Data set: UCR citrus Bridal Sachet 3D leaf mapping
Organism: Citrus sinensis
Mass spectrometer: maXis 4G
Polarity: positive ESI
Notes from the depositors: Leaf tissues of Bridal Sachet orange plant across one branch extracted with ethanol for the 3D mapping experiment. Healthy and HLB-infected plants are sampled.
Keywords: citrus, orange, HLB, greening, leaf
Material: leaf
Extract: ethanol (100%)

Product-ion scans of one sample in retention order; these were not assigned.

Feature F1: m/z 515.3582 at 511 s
89.057,15
103.055,16
119.053,11
119.090,14
121.065,34
133.087,68
177.111,62
195.082,14
211.129,15
233.185,13
277.216,32
278.219,14
282.920,15
284.132,13
304.911,13
314.171,12
317.715,18
321.236,14
377.124,12
386.929,17
403.236,83
426.742,25
451.995,13
472.146,15
511.041,12
512.424,21
513.418,20
515.365,100

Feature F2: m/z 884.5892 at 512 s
119.092,7
121.065,10
131.059,7
147.077,8
149.091,6
150.060,8
167.090,7
233.193,19
265.171,9
277.217,10
313.276,7
317.214,10
340.791,8
422.168,6
432.750,9
518.742,7
545.220,10
598.867,6
613.348,9
699.308,6
781.638,7
785.727,8
789.006,7
790.576,7
822.440,7
867.571,9
881.531,6
884.599,100

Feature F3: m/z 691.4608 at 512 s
89.059,28
133.085,37
134.090,8
163.111,11
165.078,9
177.113,60
203.030,9
209.121,9
221.148,10
233.019,10
233.198,22
234.198,9
271.207,10
277.218,25
278.221,9
317.052,13
349.233,10
363.099,8
412.091,11
415.221,10
459.160,9
485.301,11
520.333,9
569.925,9
579.296,11
645.931,10
646.716,12
691.470,100

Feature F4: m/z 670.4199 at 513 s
80.056,3
127.038,2
141.047,2
155.072,2
161.135,3
172.062,5
188.076,2
199.069,3
215.090,3
216.093,3
218.074,3
232.089,5
243.126,5
246.101,2
252.887,2
273.127,2
277.229,3
325.127,2
331.172,8
465.158,3
481.131,3
597.326,9
598.325,3
605.217,3
614.395,3
651.337,2
666.467,10
670.420,100

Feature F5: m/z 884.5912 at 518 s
133.085,15
159.088,7
162.995,7
165.090,8
175.105,9
209.114,8
229.149,8
233.188,17
258.961,7
277.075,9
277.206,16
299.194,7
313.267,9
321.243,12
343.219,8
367.250,9
384.962,7
476.836,7
527.140,8
575.303,9
586.727,8
688.834,7
691.036,7
829.153,8
867.562,11
868.568,10
869.566,10
884.595,100

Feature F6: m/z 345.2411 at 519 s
121.079,6
131.001,5
185.096,7
223.171,8
243.152,4
244.126,3
251.083,4
254.036,4
281.000,6
304.190,3
309.106,6
313.059,4
320.997,3
326.668,7
327.194,4
328.201,4
331.021,4
343.190,30
345.238,100

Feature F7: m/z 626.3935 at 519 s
171.060,4
183.103,3
233.196,3
303.139,4
343.665,4
391.192,5
405.168,5
407.231,5
435.210,4
445.208,5
463.187,5
465.208,4
471.216,3
475.208,5
477.212,3
499.211,5
501.186,4
508.242,4
517.225,5
529.225,4
545.221,8
546.225,6
573.212,9
605.241,18
606.253,12
623.246,37
624.252,29
626.394,100

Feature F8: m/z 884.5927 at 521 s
87.046,18
89.063,22
91.054,9
133.084,8
149.086,10
165.091,12
187.016,11
234.196,9
257.187,12
277.212,14
283.143,14
390.256,12
454.260,11
474.251,9
489.187,8
514.955,9
516.965,8
522.362,10
531.071,12
567.309,10
705.445,9
732.129,8
773.416,11
829.525,9
845.438,10
867.536,9
867.580,25
884.595,100

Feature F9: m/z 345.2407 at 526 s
85.026,4
105.075,4
219.107,7
230.259,5
231.134,3
233.043,4
240.106,5
256.235,4
276.195,4
278.100,3
283.060,6
288.045,4
321.183,5
327.190,4
328.210,4
343.195,14
343.416,3
343.702,5
345.237,100

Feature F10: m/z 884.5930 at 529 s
89.061,9
119.080,10
128.061,8
133.085,18
134.114,8
147.080,11
165.078,11
177.105,17
191.105,8
233.210,8
251.998,9
277.212,14
306.971,9
313.281,15
440.323,8
495.826,8
523.266,9
552.273,8
581.304,10
801.500,10
807.687,7
827.422,8
834.446,8
839.601,8
867.541,12
868.571,10
882.558,7
884.594,100

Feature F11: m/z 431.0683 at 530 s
91.050,12
91.062,8
92.058,6
177.110,6
183.082,12
217.081,7
221.971,6
229.008,6
233.078,10
285.035,6
301.712,7
317.194,8
321.110,7
327.965,16
331.242,6
342.104,5
343.688,6
344.975,52
345.982,34
346.971,28
370.692,7
377.205,6
400.011,10
401.996,6
415.033,100
416.026,7
417.035,25
429.294,6

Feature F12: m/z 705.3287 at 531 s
89.060,21
133.087,12
147.079,9
165.089,11
165.114,5
177.110,10
233.192,32
234.196,12
277.215,22
278.222,7
433.203,10
434.204,5
448.224,14
475.217,34
476.210,14
477.207,5
507.243,7
508.240,6
535.239,14
536.236,9
549.245,8
607.266,6
608.266,100
609.268,45
610.270,9
691.465,40
703.414,10
705.335,10

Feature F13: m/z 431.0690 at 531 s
91.058,8
118.976,10
121.064,11
133.085,9
140.076,18
186.086,7
207.052,9
208.016,14
210.115,13
230.027,10
258.901,13
277.065,12
289.928,15
311.291,8
316.191,9
320.211,7
344.974,54
345.732,9
345.975,22
361.036,8
367.203,12
370.699,12
415.037,100
416.035,20
417.029,15
423.275,11
428.225,10
429.209,14

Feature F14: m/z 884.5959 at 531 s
89.058,14
133.086,8
176.893,8
193.120,8
221.138,9
228.133,9
233.191,35
234.207,8
259.206,9
271.160,9
277.218,12
283.194,11
313.278,24
315.191,11
339.188,8
365.168,11
404.013,8
477.745,9
485.391,8
590.246,11
595.295,10
721.634,9
777.916,11
801.491,13
818.476,8
846.492,11
867.541,9
884.598,100

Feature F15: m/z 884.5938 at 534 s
88.049,10
89.059,6
95.051,7
115.053,8
117.066,7
122.066,7
133.086,12
135.083,6
177.116,9
194.943,6
209.124,6
216.102,6
231.171,7
233.193,21
240.970,6
277.216,26
376.837,7
421.806,6
445.774,11
532.272,6
589.343,6
590.391,7
633.274,6
749.770,10
767.524,6
797.197,6
868.577,8
884.592,100

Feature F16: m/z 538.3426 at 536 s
133.081,4
141.058,3
168.078,3
199.091,5
200.102,3
216.093,6
218.073,3
252.171,3
259.122,4
273.098,3
311.257,3
327.733,4
341.082,3
369.294,3
376.895,3
398.070,3
456.101,3
475.280,5
484.013,3
491.063,3
523.084,3
529.340,3
530.136,3
531.849,3
535.277,3
535.337,3
535.375,3
538.342,100

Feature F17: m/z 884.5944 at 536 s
89.056,23
121.067,10
133.085,40
135.084,18
147.081,15
163.114,11
164.114,12
177.126,10
217.100,10
233.197,35
234.193,10
245.152,10
250.159,14
277.219,18
300.979,14
341.054,11
485.308,13
499.181,11
503.155,11
514.190,13
523.291,10
607.270,12
648.983,10
710.309,10
841.124,10
867.522,14
869.577,23
884.598,100

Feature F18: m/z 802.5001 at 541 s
89.058,4
137.096,5
163.011,4
177.105,4
177.127,4
185.080,5
227.125,5
232.087,5
234.186,5
276.099,4
372.942,4
375.199,7
390.133,4
394.120,4
431.281,4
433.899,4
443.240,4
463.252,9
476.036,5
487.285,4
579.345,4
618.117,4
623.370,4
691.462,4
695.989,4
782.532,6
798.551,20
802.502,100

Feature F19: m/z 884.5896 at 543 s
89.057,21
117.086,9
121.067,15
133.082,25
147.083,16
171.081,10
177.107,12
221.140,8
225.038,12
233.206,18
259.194,10
265.167,8
271.145,15
277.220,8
292.986,13
314.274,15
405.194,9
442.291,10
533.227,10
551.267,10
554.763,11
635.208,10
736.956,11
814.189,9
822.444,10
839.795,11
868.527,10
884.591,100

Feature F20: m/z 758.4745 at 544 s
117.086,4
133.082,7
134.091,3
141.054,4
171.049,4
199.085,3
220.068,3
243.120,7
246.108,8
287.153,6
331.167,6
362.876,3
391.201,4
434.899,3
436.218,3
507.273,6
612.471,4
657.033,3
659.151,4
669.240,3
713.394,3
737.495,3
754.529,10
755.395,3
755.483,3
755.532,5
756.458,4
758.475,100

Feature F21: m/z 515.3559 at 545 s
89.061,32
113.131,11
121.064,15
131.073,9
133.086,43
147.079,11
166.093,16
167.016,11
175.103,9
177.111,16
211.130,10
221.141,16
233.146,12
234.197,16
243.161,14
254.153,11
263.147,10
265.160,25
277.216,24
309.187,14
317.857,11
321.241,30
403.234,100
405.238,15
408.766,13
452.750,11
509.353,16
513.227,12

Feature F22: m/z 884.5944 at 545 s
87.044,8
89.061,15
90.066,7
133.080,10
169.082,9
201.075,7
233.189,8
261.209,10
277.066,7
287.153,10
377.190,11
397.210,11
406.737,7
420.826,9
439.189,7
449.037,9
463.334,10
492.095,8
509.413,7
729.414,7
747.416,17
755.154,7
757.471,7
789.948,8
835.079,8
867.569,14
881.609,8
884.592,100

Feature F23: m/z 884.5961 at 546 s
87.050,14
149.105,14
178.118,10
233.188,31
245.105,10
271.152,15
275.205,9
277.211,11
278.965,13
300.959,11
309.179,10
335.222,8
341.218,9
391.194,8
500.816,10
504.412,9
524.271,11
559.373,9
613.331,9
629.234,9
699.783,10
755.417,9
775.015,9
820.945,9
822.611,8
842.874,11
867.574,16
884.591,100

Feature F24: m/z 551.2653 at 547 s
168.079,3
319.933,3
375.183,4
379.201,4
391.185,3
392.203,5
393.213,6
407.220,5
408.233,4
419.131,3
433.245,3
435.235,3
441.098,3
449.236,6
450.237,4
461.228,4
463.221,7
477.243,6
493.259,4
504.243,5
521.225,3
523.250,3
524.262,5
533.250,10
534.256,8
536.240,4
549.260,8
551.267,100

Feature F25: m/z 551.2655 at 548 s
363.164,3
379.184,4
393.201,4
404.216,3
406.214,3
407.206,4
421.239,10
422.238,4
431.187,3
433.196,5
434.239,3
435.177,3
435.218,6
445.206,4
448.233,3
449.199,3
449.240,8
460.229,4
461.226,5
463.214,8
493.250,5
521.246,4
524.271,6
533.250,11
534.254,3
549.194,3
549.246,30
551.262,100

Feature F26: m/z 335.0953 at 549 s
198.930,14
210.892,10
227.045,5
229.047,19
308.904,10
333.125,6
333.158,5
333.335,9
335.094,100

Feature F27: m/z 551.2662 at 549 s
391.147,5
391.196,5
392.194,3
403.142,3
405.207,5
406.215,6
420.228,4
421.239,10
422.248,3
433.199,5
447.220,5
449.226,4
460.223,4
461.188,4
463.211,7
466.211,3
494.259,3
521.262,7
522.254,7
528.503,3
533.255,11
545.923,3
549.249,100
551.266,77

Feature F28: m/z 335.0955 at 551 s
112.110,14
130.978,8
224.939,7
227.042,12
335.095,100

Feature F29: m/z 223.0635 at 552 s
150.929,6
151.962,13
155.981,12
180.979,12
190.996,10
192.946,10
196.977,8
198.913,10
207.039,36
208.042,14
209.011,15
223.060,100

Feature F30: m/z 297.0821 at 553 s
170.086,20
184.088,28
194.991,15
199.007,14
209.012,54
214.975,14
224.026,15
224.951,15
224.987,18
225.044,68
226.034,26
227.021,29
228.998,17
247.006,20
251.047,59
252.031,29
252.057,27
252.304,38
253.024,36
261.032,21
265.030,18
267.001,100
268.978,22
281.051,43
283.029,67
284.029,37
285.025,51
292.948,29

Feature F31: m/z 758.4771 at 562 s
89.059,3
157.046,3
219.172,3
229.106,3
246.108,4
252.890,3
303.140,4
315.170,3
331.178,5
353.272,4
366.193,2
435.237,4
480.246,5
525.287,3
531.926,4
533.381,4
549.891,3
552.317,3
611.470,3
650.801,3
661.262,3
685.357,6
741.526,4
754.502,6
755.441,3
755.524,11
756.564,4
758.472,100

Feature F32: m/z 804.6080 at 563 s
787.576,4
801.416,4
801.496,100
802.500,45
804.610,18

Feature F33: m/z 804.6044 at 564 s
199.094,4
287.147,3
551.293,3
787.579,4
801.495,100
802.505,54
804.605,17

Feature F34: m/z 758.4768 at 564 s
87.045,3
117.094,4
129.151,4
133.084,10
171.064,5
177.115,4
199.092,5
215.088,4
224.023,4
243.125,4
257.134,5
272.137,4
331.169,8
428.230,3
435.227,6
504.746,4
507.268,4
524.248,5
540.093,4
544.140,3
578.021,3
737.493,6
743.539,7
744.535,4
744.584,3
754.521,12
755.481,3
758.473,100

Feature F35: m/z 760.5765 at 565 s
89.060,4
133.090,3
743.547,4
757.469,100
758.475,51
760.581,29

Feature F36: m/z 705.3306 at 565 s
89.061,27
121.066,15
133.086,19
147.079,8
149.131,6
165.091,15
177.111,8
178.115,6
233.189,36
277.213,23
279.076,8
321.238,6
433.205,6
447.220,15
448.232,6
475.218,10
476.217,14
477.212,6
535.201,9
535.232,16
537.252,11
607.258,7
608.263,100
609.268,80
610.265,14
691.460,54
692.469,21
703.469,8

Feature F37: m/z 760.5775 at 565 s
133.087,3
743.551,6
757.473,100
758.475,33
760.578,20

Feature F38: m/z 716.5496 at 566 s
89.060,3
133.087,4
287.144,4
699.521,7
713.444,100
714.447,40
716.548,27

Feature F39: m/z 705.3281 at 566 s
89.060,45
121.064,34
131.067,9
133.085,60
147.081,17
165.091,23
177.109,12
191.106,9
221.140,9
231.168,8
233.191,33
234.195,35
275.236,10
277.216,62
353.222,8
388.096,8
447.211,14
475.218,11
535.237,31
536.233,8
550.238,9
565.249,9
579.341,8
608.263,100
609.271,40
691.457,38
692.468,16
703.475,12

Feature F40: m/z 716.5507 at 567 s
89.060,4
699.529,8
700.529,4
713.444,100
714.448,53
716.548,33

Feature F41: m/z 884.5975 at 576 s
89.063,16
100.074,7
113.063,5
119.049,7
119.087,5
133.090,7
161.121,5
215.061,5
233.187,22
277.208,6
278.231,5
287.146,7
288.930,7
348.176,5
414.056,5
415.127,5
484.777,5
540.213,6
577.077,5
624.429,8
722.822,5
774.062,6
792.958,7
806.670,5
867.595,8
868.559,7
880.588,5
884.591,100

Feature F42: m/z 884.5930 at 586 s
87.042,7
90.070,7
95.054,8
121.064,6
133.091,11
140.064,8
177.121,5
233.197,15
245.101,8
271.126,7
277.215,15
309.184,6
336.139,6
347.171,5
462.122,5
479.970,6
545.420,9
613.169,6
625.463,9
634.833,5
718.106,6
737.341,5
747.269,5
791.460,6
836.176,5
840.534,5
858.733,6
884.595,100

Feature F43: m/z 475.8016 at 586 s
89.061,71
113.131,35
133.083,35
155.098,68
188.102,43
205.088,51
221.123,40
232.126,59
233.179,48
254.141,48
276.160,40
277.218,67
302.207,44
309.057,44
330.091,59
349.184,36
411.733,56
412.227,52
415.300,36
417.169,36
451.225,35
459.272,49
459.390,56
460.287,56
460.388,40
464.821,100
467.281,40
467.318,65

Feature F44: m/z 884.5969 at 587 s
89.060,15
133.092,14
145.112,12
163.049,8
166.071,12
187.099,12
200.141,9
200.161,8
209.116,8
233.187,22
241.057,11
277.218,27
277.250,10
287.151,9
303.236,7
321.209,9
326.890,9
352.077,7
375.195,8
541.203,8
550.834,9
639.342,12
824.484,8
841.461,8
867.544,27
867.623,9
871.227,10
884.591,100

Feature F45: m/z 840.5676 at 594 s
89.061,6
98.066,3
119.089,3
133.085,4
167.038,3
168.989,3
175.101,3
177.124,3
179.148,3
209.113,3
233.198,8
243.119,3
263.152,2
269.159,5
277.191,3
277.218,5
347.101,3
375.212,3
395.368,4
419.204,3
453.343,2
459.005,3
523.306,3
642.336,3
774.449,3
823.542,10
824.561,5
840.570,100

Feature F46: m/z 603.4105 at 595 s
121.067,12
132.074,15
133.086,63
163.077,14
165.092,11
177.108,35
202.922,16
218.973,11
220.120,14
221.161,12
226.962,12
233.196,24
263.181,12
277.212,53
319.220,19
321.242,17
326.108,25
327.200,11
418.979,12
471.329,12
491.283,27
491.324,14
497.362,11
521.324,12
549.297,13
569.339,14
600.374,12
603.417,100

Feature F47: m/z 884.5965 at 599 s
79.054,5
121.062,8
133.086,12
147.083,6
151.072,7
202.082,6
207.138,6
233.185,23
235.131,4
277.038,9
277.216,6
292.856,5
331.171,7
376.195,5
381.184,5
384.754,5
426.975,5
460.863,5
545.407,4
591.211,5
617.255,5
621.298,5
675.191,5
769.454,7
867.470,7
867.571,25
868.582,10
884.596,100

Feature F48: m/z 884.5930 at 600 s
121.065,11
131.067,6
133.085,10
134.093,5
177.111,12
204.922,6
233.192,18
234.193,5
277.216,13
304.243,4
311.218,7
354.224,5
463.939,4
507.397,5
562.218,5
583.202,4
585.393,7
589.245,5
639.464,5
702.163,4
732.747,5
757.467,5
777.278,5
867.571,14
868.596,5
870.553,6
882.653,5
884.591,100

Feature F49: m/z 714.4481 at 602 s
121.066,2
127.035,5
149.108,3
183.102,3
185.000,2
185.077,2
215.092,3
217.208,2
218.090,2
223.999,2
233.189,2
243.131,2
271.148,3
287.145,3
303.164,2
333.168,2
375.206,2
391.205,2
432.888,2
435.212,4
463.298,2
464.265,3
481.457,2
603.508,2
642.358,2
710.503,5
711.491,6
714.447,100

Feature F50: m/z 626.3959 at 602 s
227.126,3
287.150,2
407.216,2
475.214,3
475.288,2
477.232,4
485.196,3
487.219,2
493.254,2
521.251,2
531.236,2
551.272,3
559.231,5
560.240,4
577.242,2
605.278,11
606.295,2
622.440,2
623.222,2
623.289,63
623.451,7
624.291,36
626.397,100

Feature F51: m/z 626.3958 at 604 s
147.088,2
188.065,2
199.094,2
461.196,3
461.243,3
462.198,3
463.222,2
475.215,3
476.217,2
477.234,3
485.220,2
489.223,3
490.240,2
503.247,3
531.236,4
533.305,2
550.258,5
551.273,2
553.298,5
559.227,4
577.267,2
605.281,5
606.274,3
622.451,4
623.287,33
623.457,7
624.295,25
626.396,100
